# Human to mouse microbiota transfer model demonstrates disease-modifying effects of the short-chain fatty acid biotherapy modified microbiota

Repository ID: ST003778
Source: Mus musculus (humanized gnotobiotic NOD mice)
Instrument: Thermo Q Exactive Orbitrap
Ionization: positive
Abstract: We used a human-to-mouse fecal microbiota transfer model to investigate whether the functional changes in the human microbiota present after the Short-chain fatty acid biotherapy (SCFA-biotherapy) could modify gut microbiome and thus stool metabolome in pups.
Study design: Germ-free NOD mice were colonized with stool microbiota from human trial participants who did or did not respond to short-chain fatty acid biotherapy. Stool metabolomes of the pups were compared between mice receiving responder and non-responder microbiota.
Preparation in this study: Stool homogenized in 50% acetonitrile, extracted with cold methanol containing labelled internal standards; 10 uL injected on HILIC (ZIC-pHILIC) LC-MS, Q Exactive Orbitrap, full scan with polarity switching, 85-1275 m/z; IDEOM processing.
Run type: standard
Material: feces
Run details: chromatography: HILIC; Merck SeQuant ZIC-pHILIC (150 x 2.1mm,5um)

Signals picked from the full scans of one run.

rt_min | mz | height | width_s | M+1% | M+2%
4.04 | 128.071 | 2.1e5 | 13 | - | -
4.04 | 244.155 | 2.1e5 | 32 | - | -
4.04 | 100.112 | 1.8e5 | 20 | - | -
4.06 | 162.055 | 5.0e5 | 16 | - | -
4.06 | 246.170 | 4.2e5 | 16 | - | -
4.06 | 235.097 | 3.9e5 | 22 | - | -
4.06 | 173.173 | 3.3e5 | 18 | - | -
4.06 | 145.097 | 2.6e5 | 10 | - | -
4.06 | 170.154 | 2.6e5 | 25 | - | -
4.06 | 173.166 | 2.4e5 | 16 | - | -
4.06 | 506.219 | 2.4e5 | 18 | - | -
4.06 | 199.097 | 2.3e5 | 23 | - | -
4.07 | 328.197 | 5.0e5 | 16 | - | -
4.07 | 130.057 | 4.5e5 | 9 | - | -
4.07 | 130.081 | 3.9e5 | 11 | - | -
4.07 | 130.046 | 3.1e5 | 10 | - | -
4.07 | 599.401 | 2.5e5 | 13 | - | -
4.07 | 369.211 | 2.4e5 | 17 | - | -
4.07 | 392.287 | 2.3e5 | 11 | - | -
4.07 | 201.205 | 1.7e5 | 10 | - | -
4.09 | 130.077 | 5.7e5 | 7 | - | -
4.09 | 358.244 | 5.5e5 | 15 | - | -
4.09 | 353.113 | 5.4e5 | 25 | - | -
4.09 | 180.160 | 4.4e5 | 11 | - | -
4.09 | 129.070 | 4.1e5 | 21 | - | -
4.09 | 268.212 | 3.9e5 | 22 | - | -
4.09 | 564.360 | 3.5e5 | 24 | - | -
4.09 | 171.102 | 3.1e5 | 21 | - | -
4.09 | 453.311 | 2.5e5 | 9 | - | -
4.09 | 497.338 | 2.4e5 | 60 | - | -
4.09 | 199.117 | 2.1e5 | 12 | - | -
4.09 | 149.045 | 1.9e5 | 15 | - | -
4.09 | 294.207 | 1.7e5 | 10 | - | -
4.09 | 244.119 | 1.7e5 | 8 | - | -
4.09 | 298.223 | 1.5e5 | 8 | - | -
4.10 | 130.075 | 5.0e5 | 18 | - | -
4.10 | 251.165 | 3.2e5 | 31 | - | -
4.10 | 346.223 | 2.4e5 | 13 | - | -
4.10 | 164.038 | 2.2e5 | 6 | - | -
4.12 | 228.160 | 5.4e5 | 27 | - | -
4.12 | 190.063 | 4.8e5 | 10 | - | -
4.12 | 174.055 | 3.4e5 | 27 | - | -
4.12 | 169.086 | 2.8e5 | 44 | - | -
4.12 | 131.086 | 2.3e5 | 11 | - | -
4.12 | 157.086 | 2.3e5 | 22 | - | -
4.12 | 128.949 | 2.2e5 | 27 | - | -
4.13 | 284.171 | 4.9e5 | 14 | - | -
4.13 | 342.248 | 3.4e5 | 9 | - | -
4.13 | 189.128 | 2.8e5 | 13 | - | -
4.13 | 608.387 | 2.7e5 | 11 | - | -
4.13 | 202.108 | 2.2e5 | 21 | - | -
4.13 | 232.155 | 2.1e5 | 20 | - | -
4.13 | 163.148 | 1.9e5 | 17 | - | -
4.13 | 209.118 | 1.8e5 | 29 | - | -
4.13 | 169.134 | 1.7e5 | 13 | - | -
4.15 | 147.081 | 3.9e5 | 23 | - | -
4.15 | 294.119 | 3.7e5 | 11 | - | -
4.15 | 311.056 | 3.4e5 | 12 | - | -
4.15 | 297.191 | 3.3e5 | 13 | - | -
4.15 | 184.134 | 3.2e5 | 21 | - | -
4.15 | 115.076 | 2.0e5 | 19 | - | -
4.15 | 99.044 | 1.9e5 | 8 | - | -
4.15 | 193.135 | 1.8e5 | 20 | - | -
4.15 | 268.191 | 1.7e5 | 18 | - | -
4.15 | 281.196 | 1.5e5 | 14 | - | -
4.17 | 115.039 | 4.0e5 | 25 | - | -
4.17 | 144.139 | 3.8e5 | 27 | - | -
4.17 | 520.334 | 3.8e5 | 21 | - | -
4.17 | 372.311 | 2.0e5 | 24 | - | -
4.17 | 183.066 | 1.6e5 | 18 | - | -
4.18 | 177.076 | 3.7e5 | 11 | - | -
4.18 | 187.134 | 3.0e5 | 24 | - | -
4.18 | 193.086 | 2.5e5 | 20 | - | -
4.18 | 156.139 | 2.5e5 | 16 | - | -
4.18 | 208.134 | 2.2e5 | 11 | - | -
4.18 | 241.144 | 1.5e5 | 9 | - | -
4.18 | 159.059 | 1.5e5 | 9 | - | -
4.18 | 267.177 | 1.4e5 | 11 | - | -
4.18 | 185.154 | 1.4e5 | 23 | - | -
4.20 | 194.103 | 4.7e5 | 13 | - | -
4.20 | 227.166 | 3.3e5 | 6 | - | -
4.20 | 317.150 | 3.3e5 | 23 | - | -
4.20 | 180.175 | 3.2e5 | 10 | - | -
4.20 | 256.154 | 1.4e5 | 21 | - | -
4.21 | 190.115 | 2.8e5 | 6 | - | -
4.21 | 471.131 | 2.6e5 | 17 | - | -
4.21 | 315.221 | 1.9e5 | 13 | - | -
4.21 | 207.191 | 1.9e5 | 7 | - | -
4.21 | 202.087 | 1.6e5 | 17 | - | -
4.21 | 260.128 | 1.2e5 | 6 | - | -
4.23 | 476.307 | 4.9e5 | 21 | - | -
4.23 | 190.063 | 2.9e5 | 5 | - | -
4.23 | 214.144 | 2.7e5 | 24 | - | -
4.23 | 181.159 | 2.5e5 | 20 | - | -
4.23 | 155.071 | 2.5e5 | 53 | - | -
4.23 | 328.138 | 2.1e5 | 19 | - | -
4.23 | 285.112 | 1.9e5 | 12 | - | -
4.23 | 128.050 | 1.7e5 | 25 | - | -
4.23 | 261.122 | 1.5e5 | 7 | - | -
4.24 | 253.165 | 4.8e5 | 14 | - | -
